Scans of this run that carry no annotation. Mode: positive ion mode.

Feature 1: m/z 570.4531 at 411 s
strong (>30%): 163.076 221.114 554.439 570.450
medium (5-30%): 163.043 180.117 205.103 268.118 282.237 317.196 325.213 335.146 365.116 372.237 553.370 553.421 567.302 567.440

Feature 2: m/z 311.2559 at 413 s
strong (>30%): 311.254
medium (5-30%): 105.023 132.090 195.103 295.218
weak (<5%): 149.057 207.072 261.093 273.190 291.159 293.279 294.280 309.135 309.275

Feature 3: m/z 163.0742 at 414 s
strong (>30%): 105.034 163.071
medium (5-30%): 106.022

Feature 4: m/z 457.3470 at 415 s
strong (>30%): 457.352
weak (<5%): 135.121 149.053 173.120 196.120 207.154 217.175 239.134 241.148 256.184 271.085 285.112 317.252 383.169 439.314 439.357 455.284 455.362

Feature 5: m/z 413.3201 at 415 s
strong (>30%): 413.320
weak (<5%): 99.047 159.116 189.161 190.038 196.968 216.026 217.192 229.119 235.250 287.117 287.183 375.220 393.351 395.307 411.281 411.318 411.367

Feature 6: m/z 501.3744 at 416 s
strong (>30%): 501.371
medium (5-30%): 499.366
weak (<5%): 139.080 165.035 175.124 175.929 207.103 209.144 211.084 261.104 309.162 375.139 386.315 419.377 465.428 498.371 499.270 499.296

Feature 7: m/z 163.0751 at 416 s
strong (>30%): 105.035 163.073

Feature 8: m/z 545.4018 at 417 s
strong (>30%): 337.102 545.398
medium (5-30%): 233.078 338.111 543.369
weak (<5%): 123.042 141.127 191.149 225.170 261.114 327.255 337.220 338.084 339.112 365.207 397.343 528.342 543.190

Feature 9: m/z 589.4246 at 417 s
strong (>30%): 589.421
medium (5-30%): 365.136
weak (<5%): 135.115 201.120 205.137 221.109 233.065 257.203 272.153 338.105 403.276 461.359 465.211 555.444 573.432 574.402 587.360 587.424

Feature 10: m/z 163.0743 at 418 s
strong (>30%): 105.036 163.078

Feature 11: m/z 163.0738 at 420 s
strong (>30%): 105.034 163.075

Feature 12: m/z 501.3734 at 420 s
strong (>30%): 501.368
medium (5-30%): 233.085 243.148 329.169 499.365
weak (<5%): 217.119 231.122 261.083 293.188 301.944 307.247 325.261 338.233 373.235 403.226 456.292 481.324 499.266

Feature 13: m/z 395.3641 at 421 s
strong (>30%): 95.088 127.076 195.119 247.245 377.323
medium (5-30%): 89.066 109.100 123.111 134.087 144.096 145.110 161.118 177.062 177.115 201.172 253.202 376.289 378.317

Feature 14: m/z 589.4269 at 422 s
strong (>30%): 589.428
medium (5-30%): 409.281 409.344
weak (<5%): 221.190 231.182 239.135 294.206 317.226 325.162 337.104 365.146 366.144 373.225 410.343 411.354 428.370 587.203 587.345

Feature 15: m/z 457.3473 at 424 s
strong (>30%): 457.350
medium (5-30%): 163.069 167.056 181.079 215.178 232.136 237.136 327.143 401.359 405.339 411.321 423.360 439.368 455.325 455.352
weak (<5%): 290.282 345.008 399.235

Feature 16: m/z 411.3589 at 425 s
strong (>30%): 411.357
medium (5-30%): 93.067 105.062 120.090 161.100 165.103 175.111 189.114 191.187 203.133 213.064 239.188 241.188 247.242 275.269 285.219 352.236 409.091

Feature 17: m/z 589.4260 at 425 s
strong (>30%): 589.428
medium (5-30%): 119.085 175.106 187.109 259.163 295.236 305.131 337.100 365.088 377.268 385.324 393.313 399.292 429.062 547.316 558.616 573.411 587.404

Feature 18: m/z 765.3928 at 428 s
strong (>30%): 337.102 451.266 452.279
medium (5-30%): 193.126 199.144 223.080 247.094 259.155 338.052 338.117 365.120 393.219 409.318 445.246 449.257 453.271 455.348 607.344

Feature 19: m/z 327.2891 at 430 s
strong (>30%): 325.201
medium (5-30%): 137.095 213.186 247.172 267.271 280.995 283.136 291.254 309.203 309.241 309.284 310.284 325.078 325.280 327.286
weak (<5%): 186.219 309.143

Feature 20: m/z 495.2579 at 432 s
strong (>30%): 495.254
medium (5-30%): 327.076 383.132 439.193 440.201 493.329
weak (<5%): 148.949 163.106 167.064 256.838 272.139 283.179 301.196 383.094 438.696 439.135 440.150 493.173

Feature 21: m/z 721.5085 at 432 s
strong (>30%): 721.505
medium (5-30%): 195.086 198.230 209.154 215.025 233.070 265.132 288.224 295.244 337.106 365.134 366.121 422.201 579.199 641.437 702.516 718.457 719.487

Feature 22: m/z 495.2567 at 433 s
strong (>30%): 440.201 493.319
medium (5-30%): 101.052 102.066 123.083 130.060 186.092 209.120 311.131 318.213 354.861 398.188 416.350 439.159 439.185 442.217 459.394 493.193

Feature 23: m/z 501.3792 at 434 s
strong (>30%): 97.098 109.070 145.101 156.082 177.149 203.115 203.174 210.132 239.223 261.160 262.090 263.109 296.079 297.068 364.181 499.271 499.323 499.360

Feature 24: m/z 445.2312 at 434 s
strong (>30%): 443.334 445.234
medium (5-30%): 147.118 149.093 179.070 204.169 217.196 237.151 259.033 263.258 274.224 279.266 301.103 389.181 390.127 428.332 442.363 443.276

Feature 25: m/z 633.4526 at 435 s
strong (>30%): 633.456
medium (5-30%): 631.426
weak (<5%): 89.058 105.072 191.176 233.157 263.119 333.171 336.225 337.082 337.105 407.206 444.345 615.492 620.717 630.437 631.316 631.494

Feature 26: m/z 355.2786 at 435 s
strong (>30%): 331.289 353.266 355.280
medium (5-30%): 113.032 196.070 239.072 256.087 277.224 313.263 313.290 330.235 331.202 332.280 335.298 337.311 337.348 339.237 353.066

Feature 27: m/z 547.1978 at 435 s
strong (>30%): 233.082 337.101 545.392
medium (5-30%): 163.073 222.202 223.097 228.136 233.008 257.191 269.129 333.207 337.051 338.102 408.210 411.353 456.345 545.253 545.280

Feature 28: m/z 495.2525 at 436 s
strong (>30%): 495.258
medium (5-30%): 439.190
weak (<5%): 101.059 109.103 177.116 183.134 196.097 207.152 215.149 273.268 309.217 327.057 383.118 387.301 429.221 439.132 440.214 493.340

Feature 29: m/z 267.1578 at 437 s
strong (>30%): 267.154
medium (5-30%): 231.213 255.148
weak (<5%): 245.841

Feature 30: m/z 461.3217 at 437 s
strong (>30%): 461.326
medium (5-30%): 87.043 161.130 169.176 189.171 193.159 215.081 229.067 257.149 267.151 285.224 289.296 339.153 389.194 422.345 440.360 441.414 443.402

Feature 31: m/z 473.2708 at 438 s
strong (>30%): 231.016 471.340
medium (5-30%): 113.021 113.091 137.130 139.014 157.022 197.138 213.001 261.103 283.250 287.070 316.115 317.146 329.222 371.178 419.248 439.358

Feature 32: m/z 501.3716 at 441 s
strong (>30%): 483.344 499.360 499.386
medium (5-30%): 97.065 113.133 124.086 125.135 167.017 167.071 199.043 199.118 257.019 261.109 263.200 293.194 317.199 481.212 487.377

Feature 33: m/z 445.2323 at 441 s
strong (>30%): 233.076 425.380 443.337 445.228
medium (5-30%): 163.145 190.164 219.172 245.232 259.037 297.185 315.070 317.196 333.110 401.343 409.362 410.332 425.301 427.358

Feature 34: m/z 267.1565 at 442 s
strong (>30%): 267.153
medium (5-30%): 163.003 163.156 165.010 249.149 265.246

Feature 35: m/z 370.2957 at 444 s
strong (>30%): 97.105 132.084 229.190 368.327 370.293
medium (5-30%): 95.053 182.131 244.819 349.101 368.278

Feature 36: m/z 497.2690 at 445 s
strong (>30%): 261.092 295.218 495.237 497.269
medium (5-30%): 111.083 123.104 165.125 183.172 189.112 190.104 195.097 241.037 277.215 301.225 347.240 381.263 441.206 477.334

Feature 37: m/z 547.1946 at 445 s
strong (>30%): 337.105
medium (5-30%): 99.083 133.089 149.135 161.128 172.097 177.123 187.138 193.106 238.144 247.137 307.167 338.118 365.223 429.340 528.413 545.329 545.375

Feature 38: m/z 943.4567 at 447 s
strong (>30%): 601.309 602.313
medium (5-30%): 259.034 315.096 601.195 603.317
weak (<5%): 179.065 316.097 471.180 481.274 482.283 489.197 499.242 500.251 527.237 545.239 601.131 603.259

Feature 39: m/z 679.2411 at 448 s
strong (>30%): 337.104 365.135
medium (5-30%): 97.074 106.034 233.073 313.292 336.970 366.142 467.253 468.245 579.335 624.365 664.584 676.520
weak (<5%): 267.135 337.039 438.249 633.262

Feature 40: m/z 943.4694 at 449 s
strong (>30%): 601.310 602.313
medium (5-30%): 259.031 309.270 315.093 527.240 545.239 603.312
weak (<5%): 287.102 316.102 371.122 471.178 479.266 499.251 528.248 602.199 940.315 940.696

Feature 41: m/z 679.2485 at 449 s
strong (>30%): 337.104 365.134
medium (5-30%): 338.108 366.140
weak (<5%): 185.129 207.079 215.133 237.112 328.222 337.002 339.109 367.105 367.146 481.192 641.918 677.201 677.459 677.518

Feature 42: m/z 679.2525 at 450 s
strong (>30%): 337.103 365.133
medium (5-30%): 338.114 366.136
weak (<5%): 205.089 231.138 277.101 338.068 339.105 367.133 663.479 675.462 676.365 676.435 676.490 677.386 677.423 677.487

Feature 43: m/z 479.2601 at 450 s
strong (>30%): 479.265
medium (5-30%): 109.092 163.083 177.135 177.148 197.024 219.008 219.138 243.130 261.116 277.139 291.212 313.070 329.151 423.200 445.407 459.371 477.304

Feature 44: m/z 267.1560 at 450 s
strong (>30%): 267.155
medium (5-30%): 163.120 197.176 248.194 249.140 251.220

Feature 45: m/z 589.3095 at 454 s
strong (>30%): 587.404 589.316
medium (5-30%): 99.077 115.079 117.092 175.126 175.141 181.126 233.179 265.126 277.113 322.132 350.249 355.259 379.206 397.227 411.355 587.289

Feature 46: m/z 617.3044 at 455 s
strong (>30%): 315.092 617.307
medium (5-30%): 259.033 269.136 275.027 333.105 389.154 561.244 615.452
weak (<5%): 316.104 331.110 365.134 431.091 487.172 515.207 543.201 615.365 615.414

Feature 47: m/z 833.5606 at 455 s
strong (>30%): 808.009 833.556
medium (5-30%): 95.085 175.987 213.153 261.148 275.217 293.201 317.918 337.111 366.257 393.170 435.212 440.130 449.354 531.057 551.296 623.312

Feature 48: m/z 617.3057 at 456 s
strong (>30%): 617.303
medium (5-30%): 179.066 259.035 269.141 275.036 315.097 389.165 515.206 561.245 562.236 615.439
weak (<5%): 316.034 333.097 390.173 515.239 543.209 615.323 615.385

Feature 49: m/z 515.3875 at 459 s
strong (>30%): 515.388
medium (5-30%): 107.075 204.152 219.125 224.137 246.107 257.204 263.174 311.102 361.205 371.262 377.217 399.301 413.249 455.363 455.394 513.291 513.354

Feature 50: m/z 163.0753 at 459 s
strong (>30%): 105.034 163.075

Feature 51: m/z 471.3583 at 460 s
strong (>30%): 121.102 175.129 210.201 217.209 219.218 229.142 233.115 261.114 262.110 293.215 299.211 311.235 343.215 453.317 454.328 454.359 455.326 469.242

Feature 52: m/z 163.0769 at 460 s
strong (>30%): 163.075
medium (5-30%): 105.015 105.031
weak (<5%): 116.069 159.974

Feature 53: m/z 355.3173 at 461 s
strong (>30%): 82.075 95.074 112.084 125.085 147.084 167.111 176.130 189.165 197.159 222.044 313.285 331.270 331.303 348.367 353.085
medium (5-30%): 225.195 331.975 337.268

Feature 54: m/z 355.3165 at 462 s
strong (>30%): 95.077 98.029 123.036 135.115 190.139 202.081 209.181 269.232 295.282 329.302 331.271 331.306 332.298 337.304 349.314 353.007 353.300
medium (5-30%): 353.142

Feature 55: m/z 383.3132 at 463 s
strong (>30%): 383.313
medium (5-30%): 95.073 105.074 169.088 229.117 229.196 230.094 239.118 339.136 339.336 339.362 345.338 347.278 349.317 358.190 359.209 381.102 381.193

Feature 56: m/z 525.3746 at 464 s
strong (>30%): 525.369
medium (5-30%): 127.041 169.108 225.155 227.119 236.108 491.409 523.312 523.371
weak (<5%): 179.115 207.103 223.148 239.033 244.099 263.057 322.245 323.111 479.352

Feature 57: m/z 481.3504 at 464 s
strong (>30%): 481.348
weak (<5%): 105.033 147.045 171.111 181.075 187.984 191.173 194.118 227.123 311.284 311.305 368.341 421.304 439.312 463.360 466.390 479.333 479.375

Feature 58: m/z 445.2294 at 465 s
strong (>30%): 445.234
medium (5-30%): 175.109 175.151 229.144 233.073 247.114 259.018 281.219 285.129 371.156 400.268 426.372 427.306 428.366 430.291 443.269 443.306 443.345

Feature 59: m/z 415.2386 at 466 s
strong (>30%): 83.086 111.074 167.069 175.119 177.151 185.136 189.151 241.146 247.164 263.213 286.256 309.276 310.254 310.286 396.385 399.373 413.310 413.362

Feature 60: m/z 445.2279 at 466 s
strong (>30%): 171.106 229.198 269.171 409.342 427.347 443.328
medium (5-30%): 121.094 145.109 169.086 234.055 258.203 313.282 329.221 358.278 400.353 407.338 430.350 443.378

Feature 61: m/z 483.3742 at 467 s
strong (>30%): 109.067 125.081 171.090 189.115 190.989 195.138 279.221 299.254 310.061 339.299 427.335 445.355 465.371 481.302 481.345
medium (5-30%): 97.105 218.198 467.160

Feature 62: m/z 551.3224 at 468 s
strong (>30%): 551.316
medium (5-30%): 103.080 209.106 237.106 257.250 319.156 338.124 449.231 451.266 452.260
weak (<5%): 223.124 265.068 338.086 375.101 421.183 477.271 479.264 496.248

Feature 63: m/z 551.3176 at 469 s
strong (>30%): 551.313
medium (5-30%): 133.089 204.092 235.245 249.146 271.156 299.238 351.118 353.211 375.159 375.200 449.258 477.249 517.366 548.369 549.274 549.307 549.420

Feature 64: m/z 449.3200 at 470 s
strong (>30%): 449.323
medium (5-30%): 125.094 167.011 192.995 195.201 196.099 261.186 289.250 297.261 299.239 321.243 360.278 385.348 411.335 429.308 431.345 433.323 447.345

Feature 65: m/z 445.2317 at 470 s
strong (>30%): 443.333 445.233
medium (5-30%): 95.053 121.101 173.132 175.106 179.066 179.153 189.148 231.136 233.074 242.159 245.162 315.083 339.232 389.169 390.182 425.375

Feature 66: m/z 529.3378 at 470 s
strong (>30%): 251.050 269.067 325.128 381.189
medium (5-30%): 107.010 125.092 175.108 195.068 252.052 283.154 325.080 326.137 337.146 381.143 382.192 455.263 485.356 486.327

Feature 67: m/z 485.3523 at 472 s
strong (>30%): 99.075 483.300 483.347 483.388 485.349
medium (5-30%): 111.006 135.065 175.132 215.007 237.178 269.120 295.203 306.220 421.411 427.368 467.328 482.358 483.224

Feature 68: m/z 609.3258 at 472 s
strong (>30%): 233.177 258.166 607.434 609.317
medium (5-30%): 101.047 123.076 125.064 143.119 179.070 251.201 277.223 279.241 289.136 296.230 404.237 437.359 440.346 607.393

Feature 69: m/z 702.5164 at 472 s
strong (>30%): 113.104 365.134 540.461 541.444 541.473 700.509
medium (5-30%): 110.087 173.057 203.187 276.175 297.234 337.106 371.208 377.094 394.129 426.404 459.382 522.430

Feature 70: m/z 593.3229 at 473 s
strong (>30%): 593.329
medium (5-30%): 101.045 158.090 181.121 425.199 463.195 537.259 538.264 591.322 591.357 591.405
weak (<5%): 133.099 181.174 251.112 279.240 311.239 335.146 373.212

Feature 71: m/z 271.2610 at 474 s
strong (>30%): 271.257
medium (5-30%): 83.045 89.059 111.118 117.079 131.088 149.060 177.169 247.935

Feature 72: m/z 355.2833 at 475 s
strong (>30%): 95.020 97.034 153.128 179.177 201.151 222.049 279.226 295.263 313.277 315.183 315.231 320.326 332.313 337.288 353.299

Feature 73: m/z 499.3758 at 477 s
strong (>30%): 499.378
medium (5-30%): 109.024 163.059 181.115 203.125 208.115 261.090 294.175 321.282 340.274 371.010 451.414 497.322
weak (<5%): 183.096 337.075 369.244 479.396 497.356

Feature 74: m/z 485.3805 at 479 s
strong (>30%): 485.383
medium (5-30%): 132.094 171.060 213.105 228.983 242.140 299.074 327.140 337.135 340.157 407.330 452.407 470.428 471.350 482.348 483.264 483.304 483.358

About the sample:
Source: Homo sapiens
Acquired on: maXis
Study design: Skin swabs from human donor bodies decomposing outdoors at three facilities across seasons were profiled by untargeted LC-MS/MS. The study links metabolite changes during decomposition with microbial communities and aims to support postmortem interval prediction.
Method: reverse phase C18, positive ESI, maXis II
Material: skin swab
Treatment: decomposition of donor body outdoors
Extract: 80% methanol
Clinical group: deceased
Title: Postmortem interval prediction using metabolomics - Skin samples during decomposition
